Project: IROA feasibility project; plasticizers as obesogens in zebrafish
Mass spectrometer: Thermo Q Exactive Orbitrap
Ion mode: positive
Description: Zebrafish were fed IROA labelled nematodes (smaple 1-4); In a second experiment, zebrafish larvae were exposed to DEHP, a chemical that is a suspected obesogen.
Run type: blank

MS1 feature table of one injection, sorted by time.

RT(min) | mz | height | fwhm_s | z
8.77 | 238.113 | 2.6e4 | 2 | -
8.77 | 90.020 | 1.9e4 | 2 | -
8.77 | 235.153 | 1.7e4 | 2 | -
8.77 | 147.044 | 5.2e4 | 8 | -
8.77 | 109.065 | 2.0e4 | 6 | -
8.77 | 158.552 | 1.8e4 | 5 | -
8.77 | 85.051 | 1.7e4 | 2 | -
8.78 | 90.506 | 7.0e4 | 3 | -
8.78 | 140.055 | 5.2e4 | 13 | -
8.78 | 156.049 | 3.3e4 | 5 | -
8.78 | 167.557 | 2.5e4 | 4 | -
8.78 | 105.531 | 2.2e4 | 1 | -
8.78 | 229.122 | 2.0e4 | 1 | -
8.78 | 110.049 | 2.0e4 | 3 | -
8.78 | 121.557 | 1.3e5 | 4 | -
8.78 | 142.123 | 7.5e4 | 3 | -
8.78 | 108.536 | 4.8e4 | 5 | -
8.78 | 145.122 | 4.0e4 | 4 | -
8.78 | 142.572 | 3.5e4 | 3 | -
8.78 | 112.520 | 3.2e4 | 9 | -
8.78 | 91.542 | 3.2e4 | 22 | -
8.79 | 194.175 | 1.2e5 | 4 | 1
8.79 | 73.532 | 7.9e4 | 6 | -
8.79 | 101.096 | 7.0e4 | 3 | -
8.79 | 130.086 | 4.8e4 | 4 | -
8.79 | 119.054 | 4.0e4 | 3 | -
8.79 | 90.009 | 2.7e4 | 2 | -
8.79 | 83.085 | 2.5e4 | 3 | -
8.79 | 155.070 | 7.0e4 | 9 | -
8.79 | 247.085 | 5.8e4 | 3 | -
8.79 | 111.080 | 5.1e4 | 15 | -
8.79 | 131.064 | 4.3e4 | 2 | -
8.79 | 122.059 | 1.8e4 | 3 | -
8.80 | 201.088 | 8.7e4 | 3 | 1
8.80 | 83.037 | 6.8e4 | 8 | -
8.80 | 97.028 | 2.4e4 | 5 | -
8.80 | 82.519 | 2.3e4 | 3 | -
8.80 | 153.091 | 3.4e4 | 27 | -
8.80 | 108.518 | 3.3e4 | 7 | -
8.80 | 158.040 | 2.7e4 | 33 | -
8.81 | 83.517 | 7.3e4 | 2 | -
8.81 | 193.083 | 3.0e4 | 15 | -
8.81 | 114.971 | 1.8e4 | 2 | -
8.82 | 217.133 | 7.3e4 | 3 | -
8.82 | 238.114 | 2.3e4 | 3 | -
8.82 | 88.509 | 2.3e4 | 1 | -
8.82 | 109.978 | 1.7e4 | 2 | -
8.82 | 90.507 | 7.1e4 | 2 | -
8.82 | 95.086 | 2.8e4 | 20 | -
8.82 | 188.128 | 2.5e4 | 11 | -
8.83 | 83.517 | 7.5e4 | 3 | -
8.83 | 255.943 | 4.4e4 | 211 | -
8.83 | 329.156 | 2.5e4 | 2 | -
8.84 | 91.524 | 1.3e5 | 2 | -
8.84 | 90.550 | 8.7e4 | 2 | -
8.84 | 130.509 | 5.6e4 | 152 | -
8.84 | 128.546 | 2.6e4 | 13 | -
8.84 | 81.502 | 2.0e4 | 2 | -
8.84 | 82.519 | 2.6e4 | 9 | -
8.85 | 183.101 | 1.8e4 | 11 | -
8.85 | 81.014 | 3.5e4 | 11 | -
8.86 | 90.548 | 1.1e5 | 13 | -
8.86 | 81.540 | 2.2e4 | 10 | -
8.86 | 197.115 | 7.1e4 | 5 | 1
8.86 | 225.110 | 2.1e4 | 5 | -
8.86 | 205.133 | 2.8e4 | 3 | -
8.87 | 175.133 | 3.8e4 | 5 | -
8.87 | 81.501 | 2.2e4 | 3 | -
8.88 | 251.125 | 2.7e4 | 6 | -
8.89 | 285.130 | 3.3e4 | 4 | -
8.89 | 245.137 | 1.1e5 | 2 | 1
8.90 | 91.524 | 1.3e5 | 3 | -
8.90 | 83.517 | 8.9e4 | 8 | -
8.90 | 90.506 | 7.9e4 | 4 | -
8.90 | 171.564 | 4.9e4 | 2 | -
8.90 | 227.128 | 3.1e4 | 2 | -
8.90 | 280.174 | 1.9e4 | 2 | -
8.91 | 223.130 | 2.0e4 | 4 | -
8.91 | 91.528 | 4.0e4 | 66 | -
8.92 | 102.061 | 9.7e4 | 8 | -
8.92 | 73.532 | 8.2e4 | 4 | -
8.92 | 81.540 | 2.5e4 | 8 | -
8.92 | 182.190 | 2.2e4 | 3 | -
8.92 | 179.063 | 9.0e4 | 4 | -
8.92 | 79.520 | 4.3e4 | 31 | -
8.92 | 78.999 | 1.9e4 | 1 | -
8.93 | 255.063 | 1.7e4 | 2 | -
8.93 | 271.115 | 6.4e4 | 3 | -
8.93 | 201.096 | 3.1e4 | 2 | -
8.93 | 345.227 | 2.9e4 | 2 | -
8.93 | 262.165 | 1.8e4 | 3 | -
8.94 | 99.014 | 9.6e4 | 29 | -
8.94 | 234.133 | 5.9e4 | 3 | -
8.94 | 363.237 | 4.8e4 | 2 | -
8.94 | 70.514 | 5.7e4 | 25 | -
8.94 | 214.917 | 1.7e4 | 9 | -
8.95 | 105.021 | 2.0e4 | 5 | -
8.95 | 195.174 | 5.2e4 | 2 | 1
8.95 | 177.164 | 5.0e4 | 2 | -
8.95 | 213.184 | 4.2e4 | 2 | -
8.96 | 90.548 | 1.1e5 | 13 | -
8.96 | 83.037 | 6.9e4 | 4 | -
8.96 | 99.557 | 2.6e4 | 7 | -
8.96 | 73.532 | 7.8e4 | 3 | -
8.96 | 89.008 | 1.9e4 | 4 | -
8.97 | 331.208 | 1.2e5 | 5 | 1
8.97 | 365.119 | 8.5e4 | 2 | 1
8.97 | 326.253 | 3.8e4 | 5 | -
8.97 | 83.038 | 4.8e4 | 2 | -
8.98 | 285.130 | 3.7e4 | 3 | -
8.98 | 174.091 | 2.4e4 | 4 | -
8.98 | 82.519 | 2.3e4 | 2 | -
8.98 | 132.809 | 2.0e4 | 2 | -
8.98 | 102.006 | 9.6e4 | 2 | -
8.98 | 134.073 | 2.3e4 | 6 | -
8.99 | 91.524 | 1.3e5 | 6 | -
8.99 | 123.049 | 7.1e4 | 18 | -
8.99 | 90.009 | 1.7e4 | 3 | -
8.99 | 207.099 | 2.9e4 | 4 | -
9.00 | 112.520 | 3.0e4 | 18 | -
9.00 | 85.076 | 1.7e4 | 1 | -
9.00 | 83.517 | 8.5e4 | 1 | -
9.00 | 111.117 | 3.9e4 | 8 | -
9.00 | 169.086 | 1.9e4 | 11 | -
9.01 | 90.505 | 1.1e5 | 8 | -
9.01 | 73.532 | 7.7e4 | 2 | -
9.01 | 215.127 | 1.7e4 | 2 | -
9.01 | 223.130 | 2.3e4 | 4 | -
9.02 | 363.237 | 7.3e4 | 4 | 1
9.02 | 103.037 | 6.4e4 | 69 | -
9.02 | 72.009 | 4.5e4 | 8 | -
9.02 | 201.096 | 3.7e4 | 4 | -
9.02 | 128.971 | 1.8e4 | 7 | -
9.02 | 341.157 | 1.7e4 | 5 | -
9.02 | 327.217 | 3.9e4 | 4 | -
9.02 | 291.195 | 3.1e4 | 2 | -
9.02 | 80.988 | 1.8e4 | 2 | -
9.02 | 210.101 | 1.7e4 | 2 | -
9.02 | 221.609 | 1.0e5 | 2 | -
9.02 | 83.517 | 9.5e4 | 3 | -
9.02 | 90.550 | 9.3e4 | 2 | -
9.02 | 82.019 | 5.1e4 | 3 | -
9.02 | 385.219 | 2.8e4 | 4 | -
9.02 | 235.094 | 2.7e4 | 3 | -
9.03 | 88.509 | 2.2e4 | 2 | -
9.03 | 87.004 | 1.9e4 | 4 | -
9.04 | 224.185 | 1.2e5 | 3 | 1
9.04 | 90.506 | 8.3e4 | 6 | -
9.04 | 104.507 | 1.8e4 | 3 | -
9.04 | 252.217 | 2.5e4 | 2 | -
9.05 | 151.096 | 1.9e4 | 2 | -
9.05 | 329.157 | 2.0e4 | 2 | -
9.06 | 73.532 | 8.5e4 | 2 | -
9.06 | 222.110 | 3.1e4 | 2 | -
9.06 | 345.227 | 9.8e4 | 5 | 1
9.06 | 380.265 | 4.6e4 | 2 | 1
9.06 | 82.519 | 3.6e4 | 5 | -
9.06 | 309.205 | 2.3e4 | 2 | -
9.07 | 102.007 | 9.8e4 | 7 | -
9.07 | 81.501 | 2.4e4 | 4 | -
9.07 | 90.503 | 1.0e5 | 4 | -
9.07 | 183.101 | 1.8e4 | 10 | -
9.08 | 102.063 | 6.4e4 | 2 | -
9.08 | 103.507 | 2.3e4 | 7 | -
9.08 | 145.122 | 2.1e4 | 8 | -
9.08 | 83.536 | 9.2e4 | 2 | -
9.08 | 177.127 | 6.6e4 | 3 | 1
9.08 | 120.055 | 1.7e4 | 5 | -
9.08 | 232.170 | 1.7e4 | 3 | -
9.09 | 83.517 | 8.7e4 | 2 | -
9.09 | 70.514 | 5.7e4 | 9 | -
9.09 | 134.991 | 2.0e4 | 7 | -
9.09 | 78.999 | 1.7e4 | 2 | -
9.10 | 99.557 | 2.4e4 | 7 | -
9.10 | 102.061 | 9.3e4 | 11 | -
9.10 | 81.014 | 3.3e4 | 7 | -
9.10 | 81.540 | 2.4e4 | 8 | -
9.11 | 363.236 | 4.7e4 | 2 | 1
9.11 | 146.499 | 2.1e4 | 14 | -
9.11 | 77.999 | 5.5e4 | 4 | -
9.11 | 201.096 | 1.8e4 | 3 | -
9.13 | 82.519 | 3.0e4 | 11 | -
9.13 | 90.549 | 1.0e5 | 6 | -
9.13 | 99.558 | 2.3e4 | 6 | -
9.13 | 81.540 | 2.1e4 | 3 | -
9.13 | 201.112 | 1.9e4 | 3 | -
9.14 | 83.037 | 6.5e4 | 9 | -
9.14 | 279.156 | 3.3e4 | 40 | -
9.15 | 73.532 | 7.4e4 | 3 | -
9.15 | 152.036 | 1.7e4 | 5 | -
9.15 | 91.524 | 1.3e5 | 27 | -
9.15 | 81.501 | 2.4e4 | 7 | -
9.15 | 329.156 | 1.9e4 | 3 | -
9.16 | 102.007 | 9.4e4 | 6 | -
9.16 | 83.536 | 7.5e4 | 4 | -
9.16 | 441.244 | 3.0e4 | 5 | 1
9.16 | 183.138 | 2.1e4 | 5 | -
9.17 | 269.135 | 7.0e4 | 12 | 1
9.17 | 223.130 | 3.5e4 | 8 | -
9.17 | 177.113 | 2.6e4 | 8 | -
